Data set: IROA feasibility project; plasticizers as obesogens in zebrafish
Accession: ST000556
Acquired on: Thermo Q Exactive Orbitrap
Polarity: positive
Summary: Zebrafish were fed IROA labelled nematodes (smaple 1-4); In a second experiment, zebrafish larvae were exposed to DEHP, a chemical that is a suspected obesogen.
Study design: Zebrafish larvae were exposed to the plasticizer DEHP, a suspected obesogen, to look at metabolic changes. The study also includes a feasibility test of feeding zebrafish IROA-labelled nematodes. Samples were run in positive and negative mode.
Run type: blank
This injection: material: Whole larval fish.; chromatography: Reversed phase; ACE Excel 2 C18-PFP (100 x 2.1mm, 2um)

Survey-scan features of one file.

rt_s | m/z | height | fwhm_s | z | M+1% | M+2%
511 | 278.060 | 8.1e4 | 3 | - | - | -
511 | 148.039 | 7.9e4 | 3 | - | - | -
511 | 107.013 | 7.7e4 | 2 | - | - | -
511 | 272.053 | 7.6e4 | 1 | - | - | -
511 | 207.158 | 7.3e4 | 9 | - | - | -
511 | 70.028 | 5.0e4 | 2 | - | - | -
511 | 511.152 | 4.9e4 | 2 | - | - | -
511 | 157.061 | 4.9e4 | 2 | - | - | -
511 | 104.523 | 4.8e4 | 2 | - | - | -
511 | 114.018 | 4.7e4 | 2 | - | - | -
511 | 150.519 | 3.9e4 | 1 | - | - | -
511 | 217.997 | 3.9e4 | 3 | - | - | -
511 | 147.018 | 3.2e5 | 2 | - | - | -
511 | 505.133 | 2.3e5 | 2 | 1 | 16 | -
511 | 126.505 | 2.0e5 | 2 | - | - | -
511 | 257.008 | 1.8e5 | 2 | - | - | -
511 | 130.024 | 1.7e5 | 2 | - | - | -
511 | 228.990 | 1.3e5 | 2 | - | - | -
511 | 141.532 | 1.3e5 | 2 | - | - | -
511 | 201.050 | 6.2e4 | 2 | - | - | -
511 | 108.494 | 6.0e4 | 2 | - | - | -
511 | 121.019 | 5.6e4 | 2 | - | - | -
511 | 331.080 | 5.3e4 | 3 | - | - | -
511 | 329.042 | 5.0e4 | 2 | - | - | -
511 | 108.536 | 4.4e4 | 3 | - | - | -
511 | 221.999 | 4.0e4 | 2 | - | - | -
511 | 128.028 | 3.7e4 | 3 | - | - | -
511 | 199.096 | 3.6e4 | 3 | - | - | -
511 | 158.526 | 1.3e5 | 2 | - | - | -
511 | 136.531 | 9.8e4 | 2 | - | - | -
511 | 135.510 | 3.5e4 | 2 | - | - | -
511 | 278.159 | 1.5e5 | 3 | - | - | -
511 | 143.106 | 6.5e4 | 4 | - | - | -
511 | 260.149 | 5.5e4 | 2 | - | - | -
511 | 181.084 | 4.3e4 | 3 | - | - | -
511 | 354.095 | 4.2e4 | 3 | - | - | -
512 | 306.190 | 2.2e5 | 3 | 1 | 18 | -
512 | 169.049 | 4.4e4 | 2 | - | - | -
512 | 204.102 | 3.7e4 | 2 | - | - | -
512 | 115.075 | 1.4e5 | 4 | - | - | -
512 | 329.157 | 8.9e4 | 2 | 1 | 16 | -
512 | 143.070 | 4.0e4 | 4 | - | - | -
512 | 89.507 | 1.7e5 | 2 | - | - | -
512 | 253.104 | 5.8e4 | 7 | - | - | -
513 | 102.007 | 6.7e4 | 4 | - | - | -
513 | 299.089 | 6.6e4 | 2 | - | - | -
513 | 363.237 | 5.0e4 | 2 | - | - | -
513 | 285.130 | 1.5e5 | 2 | - | - | -
513 | 379.247 | 3.6e4 | 2 | - | - | -
513 | 387.198 | 3.5e4 | 3 | - | - | -
514 | 90.548 | 8.7e4 | 20 | - | - | -
514 | 139.075 | 7.2e4 | 4 | - | - | -
514 | 148.052 | 3.3e5 | 3 | - | - | -
514 | 89.507 | 1.8e5 | 3 | - | - | -
514 | 136.544 | 1.6e5 | 2 | - | - | -
514 | 129.091 | 5.7e4 | 5 | - | - | -
514 | 224.125 | 5.4e4 | 2 | - | - | -
514 | 254.069 | 4.8e4 | 2 | - | - | -
514 | 148.553 | 4.4e4 | 2 | - | - | -
514 | 277.068 | 3.7e4 | 3 | - | - | -
514 | 175.096 | 2.2e5 | 3 | 1 | 9 | -
514 | 228.133 | 9.5e4 | 2 | - | - | -
514 | 220.116 | 3.5e4 | 2 | - | - | -
514 | 256.164 | 3.5e4 | 2 | - | - | -
515 | 213.112 | 1.2e5 | 3 | - | - | -
515 | 235.093 | 1.2e5 | 3 | 1 | 12 | -
515 | 83.517 | 7.9e4 | 30 | - | - | -
515 | 90.503 | 7.9e4 | 5 | - | - | -
515 | 269.135 | 6.9e4 | 6 | 1 | 15 | -
515 | 94.521 | 4.6e4 | 48 | - | - | -
515 | 258.169 | 4.5e4 | 3 | - | - | -
516 | 263.125 | 3.5e4 | 2 | - | - | -
516 | 295.114 | 1.4e5 | 2 | 1 | 15 | -
516 | 311.088 | 4.8e4 | 2 | - | - | -
516 | 251.137 | 4.0e4 | 1 | - | - | -
516 | 247.128 | 3.5e4 | 2 | - | - | -
517 | 313.162 | 1.9e5 | 2 | 1 | 16 | -
517 | 290.159 | 5.0e4 | 2 | - | - | -
517 | 142.123 | 6.4e4 | 3 | - | - | -
517 | 255.943 | 4.5e4 | 87 | - | - | -
517 | 225.111 | 4.1e4 | 4 | - | - | -
518 | 156.042 | 1.8e5 | 88 | - | - | -
518 | 265.104 | 7.2e4 | 3 | 1 | 8 | -
518 | 183.141 | 4.9e4 | 2 | - | - | -
518 | 120.044 | 3.6e4 | 3 | - | - | -
518 | 218.124 | 3.0e5 | 2 | 2 | 24 | -
518 | 214.116 | 8.9e4 | 2 | 2 | 44 | -
518 | 228.133 | 7.4e4 | 2 | - | - | -
518 | 209.611 | 5.7e4 | 2 | 2 | 29 | -
518 | 220.116 | 4.3e4 | 2 | - | - | -
518 | 213.621 | 4.3e4 | 2 | - | - | -
518 | 217.622 | 4.1e4 | 2 | - | - | -
519 | 89.507 | 1.8e5 | 4 | - | - | -
519 | 221.632 | 5.4e4 | 2 | - | - | -
519 | 168.110 | 3.5e4 | 3 | - | - | -
519 | 363.237 | 7.7e4 | 2 | 1 | 17 | -
520 | 287.088 | 9.0e4 | 2 | - | - | -
520 | 181.122 | 6.3e4 | 3 | - | - | -
520 | 294.191 | 5.7e4 | 2 | - | - | -
520 | 355.172 | 5.3e4 | 7 | - | - | -
520 | 123.080 | 1.3e5 | 4 | - | - | -
520 | 144.031 | 4.6e4 | 5 | - | - | -
520 | 266.160 | 4.4e4 | 2 | - | - | -
520 | 149.045 | 3.3e5 | 6 | - | - | -
520 | 167.055 | 2.2e5 | 6 | - | - | -
520 | 89.507 | 1.6e5 | 1 | - | - | -
520 | 90.507 | 6.8e4 | 18 | - | - | -
520 | 177.040 | 3.9e4 | 6 | - | - | -
521 | 190.071 | 1.9e5 | 6 | - | - | -
521 | 341.157 | 9.9e4 | 3 | 1 | 20 | -
521 | 349.115 | 9.0e4 | 3 | 1 | 22 | -
521 | 305.123 | 3.5e4 | 2 | - | - | -
521 | 192.122 | 3.5e4 | 2 | - | - | -
522 | 345.131 | 6.8e4 | 2 | - | - | -
522 | 324.200 | 5.6e4 | 2 | - | - | -
522 | 313.162 | 3.5e4 | 3 | - | - | -
522 | 283.115 | 2.7e5 | 2 | 1 | 14 | -
522 | 271.152 | 8.9e4 | 3 | 1 | 13 | -
522 | 306.190 | 4.3e4 | 2 | - | - | -
522 | 278.159 | 1.1e5 | 2 | - | - | -
522 | 115.075 | 1.0e5 | 4 | - | - | -
522 | 299.089 | 7.7e4 | 2 | 1 | 18 | -
522 | 297.130 | 6.1e4 | 3 | - | - | -
522 | 295.150 | 4.6e4 | 2 | - | - | -
523 | 162.008 | 4.5e4 | 88 | - | - | -
523 | 203.119 | 4.0e4 | 2 | - | - | -
523 | 203.621 | 2.4e5 | 2 | - | - | -
523 | 139.052 | 2.4e5 | 2 | - | - | -
523 | 199.612 | 1.9e5 | 2 | 2 | 17 | -
523 | 221.609 | 5.5e4 | 3 | - | - | -
523 | 180.117 | 5.4e4 | 2 | - | - | -
523 | 195.602 | 4.3e4 | 2 | - | - | -
523 | 199.109 | 3.6e4 | 3 | - | - | -
523 | 153.050 | 3.7e4 | 2 | - | - | -
524 | 181.099 | 1.1e5 | 2 | 2 | 25 | -
524 | 363.237 | 1.7e5 | 3 | 1 | 21 | -
524 | 90.504 | 8.4e4 | 16 | - | - | -
524 | 99.014 | 8.3e4 | 8 | - | - | -
524 | 201.096 | 5.3e4 | 3 | - | - | -
524 | 218.984 | 5.1e4 | 88 | - | - | -
524 | 249.109 | 4.8e4 | 3 | - | - | -
524 | 81.014 | 3.9e4 | 5 | - | - | -
524 | 361.190 | 3.8e4 | 2 | - | - | -
524 | 241.105 | 1.0e5 | 2 | 1 | 10 | -
524 | 285.130 | 9.9e4 | 4 | 1 | 15 | -
524 | 311.146 | 7.2e4 | 7 | 1 | 20 | -
524 | 245.137 | 4.0e4 | 3 | - | - | -
525 | 109.065 | 1.5e5 | 3 | 1 | 7 | -
525 | 186.111 | 7.3e4 | 2 | - | - | -
525 | 90.550 | 7.2e4 | 4 | - | - | -
525 | 89.507 | 1.7e5 | 4 | - | - | -
525 | 214.143 | 5.9e4 | 3 | - | - | -
525 | 191.068 | 1.0e5 | 2 | - | - | -
525 | 155.070 | 7.5e4 | 10 | - | - | -
525 | 147.044 | 5.9e4 | 6 | - | - | -
525 | 267.120 | 4.0e4 | 5 | - | - | -
525 | 243.153 | 3.5e4 | 2 | - | - | -
526 | 341.157 | 6.0e4 | 3 | 1 | 25 | -
526 | 291.120 | 5.4e4 | 3 | - | - | -
527 | 188.128 | 2.7e5 | 3 | 1 | 13 | -
527 | 89.507 | 1.9e5 | 7 | - | - | -
527 | 140.055 | 5.7e4 | 14 | - | - | -
527 | 193.083 | 2.8e5 | 2 | 1 | 13 | -
527 | 153.091 | 2.2e5 | 3 | 1 | 12 | -
527 | 125.096 | 1.6e5 | 3 | 1 | 9 | -
527 | 216.159 | 1.3e5 | 2 | 1 | 10 | -
527 | 146.055 | 5.3e4 | 2 | - | - | -
527 | 208.096 | 1.8e5 | 2 | 1 | 11 | -
527 | 145.122 | 4.3e4 | 4 | - | - | -
527 | 194.175 | 1.5e5 | 4 | 1 | 14 | -
527 | 101.096 | 7.1e4 | 3 | - | - | -
527 | 201.088 | 7.1e4 | 3 | - | - | -
527 | 255.121 | 5.0e4 | 5 | - | - | -
527 | 309.130 | 3.5e4 | 2 | - | - | -
527 | 119.054 | 3.5e4 | 3 | - | - | -
527 | 89.060 | 2.9e5 | 3 | - | - | -
527 | 130.562 | 2.4e5 | 3 | - | - | -
527 | 142.070 | 2.2e5 | 3 | - | - | -
527 | 234.133 | 1.9e5 | 2 | - | - | -
527 | 230.125 | 1.8e5 | 2 | 2 | 18 | -
527 | 121.557 | 1.2e5 | 3 | - | - | -
527 | 142.123 | 7.4e4 | 4 | - | - | -
527 | 247.084 | 5.8e4 | 3 | - | - | -
527 | 226.115 | 4.9e4 | 2 | 2 | 40 | -
527 | 240.133 | 4.7e4 | 2 | - | - | -
528 | 130.086 | 5.9e4 | 4 | - | - | -
528 | 156.049 | 3.6e4 | 6 | - | - | -
528 | 277.104 | 7.2e4 | 3 | - | - | -
528 | 325.161 | 4.5e4 | 5 | - | - | -
528 | 99.014 | 8.6e4 | 23 | - | - | -
529 | 287.145 | 3.9e4 | 4 | - | - | -
529 | 217.133 | 6.6e4 | 3 | - | - | -
529 | 341.193 | 5.8e4 | 2 | - | - | -
530 | 82.022 | 1.7e5 | 42 | - | - | -
530 | 102.006 | 7.9e4 | 9 | - | - | -
530 | 324.200 | 7.0e4 | 2 | 1 | 18 | -
530 | 345.130 | 5.3e4 | 2 | 1 | 22 | -
530 | 165.091 | 4.5e4 | 3 | - | - | -
531 | 183.101 | 7.6e4 | 3 | 1 | 16 | -
531 | 294.044 | 3.9e4 | 2 | - | - | -
531 | 313.162 | 1.7e5 | 3 | 1 | 19 | -
531 | 230.138 | 5.6e4 | 3 | - | - | -
531 | 212.101 | 4.7e4 | 2 | - | - | -
531 | 235.093 | 4.4e4 | 3 | - | - | -
532 | 285.130 | 1.4e5 | 3 | 1 | 14 | -
532 | 175.133 | 3.8e4 | 4 | - | - | -
532 | 251.124 | 1.7e5 | 4 | 1 | 15 | -
532 | 270.150 | 1.6e5 | 2 | - | - | -
532 | 211.133 | 1.0e5 | 2 | 1 | 14 | -
532 | 197.115 | 6.4e4 | 5 | - | - | -
532 | 246.169 | 5.2e4 | 4 | - | - | -
533 | 266.141 | 1.8e5 | 2 | 2 | 27 | -
533 | 89.507 | 1.6e5 | 2 | - | - | -
533 | 90.503 | 8.1e4 | 7 | - | - | -
533 | 336.201 | 4.2e4 | 2 | - | - | -
533 | 146.054 | 3.9e4 | 2 | - | - | -
533 | 262.131 | 3.8e4 | 2 | 2 | 48 | -
533 | 171.102 | 3.4e5 | 2 | 1 | 10 | -
533 | 193.083 | 1.9e5 | 2 | 1 | 10 | -
533 | 111.080 | 1.8e5 | 3 | 1 | 8 | -
533 | 153.091 | 1.4e5 | 3 | 1 | 14 | -
533 | 125.096 | 1.4e5 | 3 | 1 | 11 | -
533 | 216.159 | 8.2e4 | 2 | 1 | 15 | -
533 | 83.517 | 7.8e4 | 6 | - | - | -
533 | 202.144 | 5.7e4 | 2 | - | - | -
533 | 184.133 | 3.8e4 | 2 | - | - | -
533 | 188.128 | 1.6e5 | 2 | - | - | -
533 | 102.062 | 6.8e4 | 4 | - | - | -
534 | 245.137 | 1.5e5 | 2 | 1 | 13 | -
534 | 295.114 | 5.1e4 | 2 | - | - | -
534 | 171.564 | 4.3e4 | 2 | - | - | -
534 | 220.116 | 3.3e5 | 2 | 2 | 18 | -
534 | 89.507 | 1.7e5 | 2 | - | - | -
534 | 227.632 | 1.2e5 | 2 | 1 | 18 | -
534 | 227.129 | 7.1e4 | 2 | - | - | -
534 | 223.622 | 7.0e4 | 2 | - | - | -
534 | 221.120 | 4.4e4 | 2 | - | - | -
534 | 216.133 | 4.0e4 | 2 | - | - | -
534 | 447.243 | 3.9e4 | 2 | - | - | -
534 | 380.237 | 3.9e4 | 2 | - | - | -
534 | 215.612 | 3.8e4 | 2 | - | - | -
534 | 240.133 | 6.4e4 | 2 | - | - | -
534 | 455.260 | 3.5e4 | 2 | - | - | -
535 | 345.152 | 7.2e4 | 3 | - | - | -
535 | 182.190 | 7.2e4 | 3 | 1 | 14 | -
535 | 297.130 | 4.6e4 | 3 | - | - | -
535 | 179.063 | 1.9e5 | 3 | 1 | 9 | 4
535 | 269.135 | 8.1e4 | 3 | - | - | -
536 | 341.157 | 1.5e5 | 3 | 1 | 19 | -
536 | 102.008 | 8.3e4 | 2 | - | - | -
536 | 234.133 | 1.3e5 | 2 | 1 | 11 | -
536 | 266.160 | 6.6e4 | 3 | - | - | -
536 | 287.088 | 6.3e4 | 3 | - | - | -
536 | 293.135 | 6.0e4 | 6 | - | - | -
536 | 294.190 | 5.6e4 | 2 | - | - | -
536 | 96.526 | 4.5e4 | 72 | - | - | -
536 | 248.148 | 3.5e4 | 3 | - | - | -
536 | 83.517 | 6.2e4 | 3 | - | - | -
536 | 262.165 | 5.5e4 | 3 | - | - | -
536 | 345.226 | 3.5e4 | 2 | - | - | -
537 | 167.085 | 5.7e4 | 2 | - | - | -
537 | 363.237 | 4.7e4 | 3 | - | - | -
537 | 213.185 | 3.8e4 | 2 | - | - | -
537 | 253.177 | 1.2e5 | 2 | 1 | 13 | -
537 | 195.174 | 5.4e4 | 2 | - | - | -
537 | 177.164 | 5.4e4 | 2 | - | - | -
537 | 280.174 | 4.0e4 | 3 | - | - | -
538 | 309.226 | 1.5e5 | 4 | 1 | 17 | -
538 | 331.208 | 1.4e5 | 5 | 1 | 19 | -
538 | 365.119 | 1.0e5 | 2 | 1 | 17 | -
538 | 113.017 | 5.4e4 | 89 | - | - | -
538 | 343.172 | 4.7e4 | 6 | - | - | -
538 | 70.514 | 4.7e4 | 19 | - | - | -
538 | 326.253 | 4.3e4 | 4 | - | - | -
539 | 285.130 | 1.8e5 | 3 | 1 | 11 | -
539 | 90.505 | 7.7e4 | 8 | - | - | -
539 | 89.507 | 1.9e5 | 4 | - | - | -
539 | 153.054 | 1.7e5 | 9 | - | - | -
539 | 265.104 | 5.6e4 | 5 | - | - | -
540 | 82.022 | 1.7e5 | 3 | - | - | -
540 | 129.127 | 1.2e5 | 7 | 1 | 10 | -
540 | 90.503 | 8.5e4 | 5 | - | - | -
540 | 111.117 | 3.5e4 | 8 | - | - | -
541 | 363.237 | 6.5e4 | 4 | 1 | 18 | -
541 | 327.177 | 4.3e4 | 3 | - | - | -
541 | 321.130 | 3.5e4 | 3 | - | - | -
541 | 225.111 | 5.4e4 | 3 | - | - | -
542 | 221.609 | 9.2e4 | 2 | 2 | 32 | -
542 | 385.219 | 3.5e4 | 2 | - | - | -
542 | 102.007 | 7.8e4 | 4 | - | - | -
542 | 83.517 | 7.3e4 | 5 | - | - | -
542 | 89.507 | 1.8e5 | 4 | - | - | -
542 | 201.096 | 3.9e4 | 4 | - | - | -
542 | 207.158 | 3.2e5 | 2 | 1 | 11 | -
542 | 229.141 | 1.9e5 | 2 | - | - | -
542 | 91.024 | 1.7e5 | 223 | - | - | -
542 | 224.185 | 1.4e5 | 2 | 1 | 12 | -
542 | 73.532 | 6.2e4 | 6 | - | - | -
542 | 327.141 | 4.1e4 | 6 | - | - | -
543 | 141.071 | 3.6e4 | 89 | - | - | -
543 | 387.198 | 3.8e4 | 3 | - | - | -
543 | 90.550 | 8.0e4 | 6 | - | - | -
543 | 82.022 | 1.8e5 | 4 | - | - | -
544 | 345.226 | 9.6e4 | 5 | - | - | -
544 | 253.140 | 5.5e4 | 3 | - | - | -
544 | 380.265 | 6.2e4 | 2 | - | - | -
544 | 171.005 | 4.5e4 | 89 | - | - | -
544 | 73.532 | 6.9e4 | 3 | - | - | -
545 | 89.507 | 1.6e5 | 1 | - | - | -
545 | 218.138 | 1.1e5 | 2 | - | - | -
545 | 201.112 | 6.7e4 | 6 | 1 | 17 | -
545 | 177.127 | 6.7e4 | 3 | - | - | -
545 | 223.093 | 4.5e4 | 3 | - | - | -
545 | 83.517 | 6.4e4 | 1 | - | - | -
545 | 343.172 | 6.8e4 | 3 | 1 | 17 | -
546 | 90.507 | 7.0e4 | 6 | - | - | -
546 | 183.101 | 1.4e5 | 3 | 1 | 17 | -
546 | 239.088 | 4.1e4 | 3 | - | - | -
547 | 217.107 | 3.6e4 | 3 | - | - | -
547 | 102.061 | 8.6e4 | 27 | - | - | -
547 | 363.236 | 4.5e4 | 2 | - | - | -
547 | 207.099 | 4.3e4 | 3 | - | - | -
547 | 82.022 | 1.8e5 | 5 | - | - | -
547 | 73.532 | 6.5e4 | 2 | - | - | -
547 | 399.199 | 6.1e4 | 3 | 1 | 20 | -
548 | 97.991 | 1.4e5 | 264 | - | - | -
548 | 83.517 | 7.5e4 | 5 | - | - | -
548 | 112.520 | 3.6e4 | 17 | - | - | -
548 | 277.104 | 9.1e4 | 6 | 1 | 17 | -
548 | 272.148 | 4.8e4 | 6 | - | - | -
549 | 89.507 | 1.8e5 | 4 | - | - | -
549 | 255.121 | 4.8e4 | 9 | - | - | -
549 | 223.131 | 3.5e4 | 8 | - | - | -
549 | 113.059 | 7.3e4 | 5 | - | - | -
549 | 202.122 | 2.9e5 | 3 | 1 | 15 | -
550 | 90.506 | 6.4e4 | 2 | - | - | -
550 | 90.507 | 5.6e4 | 3 | - | - | -
551 | 90.548 | 8.3e4 | 21 | - | - | -
551 | 387.198 | 1.1e5 | 3 | 1 | 18 | -
551 | 207.099 | 4.4e4 | 3 | - | - | -
551 | 291.120 | 4.4e4 | 5 | - | - | -
551 | 269.135 | 1.0e5 | 5 | 1 | 14 | -
551 | 345.152 | 7.5e4 | 3 | 1 | 19 | -
551 | 167.107 | 4.8e4 | 5 | - | - | -
551 | 337.161 | 4.0e4 | 4 | - | - | -
552 | 177.127 | 1.7e5 | 3 | 1 | 12 | -
552 | 89.507 | 1.8e5 | 6 | - | - | -
552 | 73.532 | 6.7e4 | 10 | - | - | -
552 | 265.082 | 4.9e4 | 2 | - | - | -
552 | 249.109 | 4.5e4 | 3 | - | - | -
552 | 130.522 | 5.7e4 | 90 | - | - | -
552 | 327.177 | 3.5e4 | 2 | - | - | -
553 | 199.130 | 7.6e4 | 3 | - | - | -
553 | 83.517 | 6.4e4 | 3 | - | - | -
553 | 227.128 | 7.4e4 | 4 | 1 | 17 | -
553 | 99.014 | 7.3e4 | 5 | - | - | -
553 | 177.148 | 6.2e4 | 3 | - | - | -
553 | 329.193 | 4.0e4 | 2 | - | - | -
553 | 279.156 | 3.8e4 | 27 | 1 | 24 | -
553 | 267.157 | 3.5e4 | 5 | - | - | -
553 | 281.172 | 3.5e4 | 10 | - | - | -
553 | 102.063 | 6.8e4 | 3 | - | - | -
553 | 277.141 | 5.2e4 | 3 | - | - | -
553 | 77.999 | 4.2e4 | 52 | - | - | -
554 | 219.138 | 6.7e4 | 2 | - | - | -
554 | 209.117 | 4.1e4 | 3 | - | - | -
554 | 143.551 | 2.8e5 | 2 | - | - | -
554 | 125.096 | 2.5e5 | 2 | 1 | 8 | -
554 | 143.106 | 8.4e4 | 4 | - | - | -
554 | 268.085 | 7.6e4 | 2 | - | - | -
554 | 211.094 | 5.3e4 | 3 | - | - | -
554 | 134.546 | 5.2e4 | 3 | - | - | -
554 | 157.122 | 4.0e4 | 3 | - | - | -
554 | 175.573 | 1.0e5 | 2 | - | - | -
554 | 251.184 | 6.6e4 | 2 | - | - | -
554 | 131.533 | 6.5e4 | 1 | - | - | -
554 | 268.211 | 3.8e4 | 2 | - | - | -
555 | 293.076 | 5.6e4 | 2 | - | - | -
555 | 307.091 | 4.4e4 | 3 | - | - | -
555 | 353.193 | 3.7e4 | 3 | - | - | -
555 | 90.507 | 5.7e4 | 2 | - | - | -
555 | 339.140 | 5.1e4 | 3 | - | - | -
555 | 82.022 | 1.8e5 | 8 | - | - | -
555 | 89.507 | 1.8e5 | 5 | - | - | -
555 | 102.061 | 8.7e4 | 11 | - | - | -
555 | 90.548 | 8.4e4 | 3 | - | - | -
556 | 253.104 | 3.5e4 | 7 | - | - | -
557 | 265.104 | 3.5e4 | 3 | - | - | -
557 | 70.514 | 4.1e4 | 43 | - | - | -
558 | 343.172 | 3.8e4 | 4 | - | - | -
558 | 127.112 | 1.0e5 | 3 | - | - | -
558 | 173.117 | 7.4e4 | 2 | - | - | -
558 | 279.119 | 2.6e5 | 4 | 1 | 14 | -
558 | 109.101 | 1.5e5 | 2 | 1 | 9 | -
558 | 274.164 | 1.4e5 | 3 | 1 | 14 | -
558 | 155.106 | 1.4e5 | 3 | 1 | 9 | -
558 | 195.099 | 1.1e5 | 2 | 1 | 9 | -
558 | 83.517 | 6.9e4 | 5 | - | - | -
558 | 295.094 | 5.4e4 | 4 | - | - | -
558 | 102.006 | 8.5e4 | 6 | - | - | -
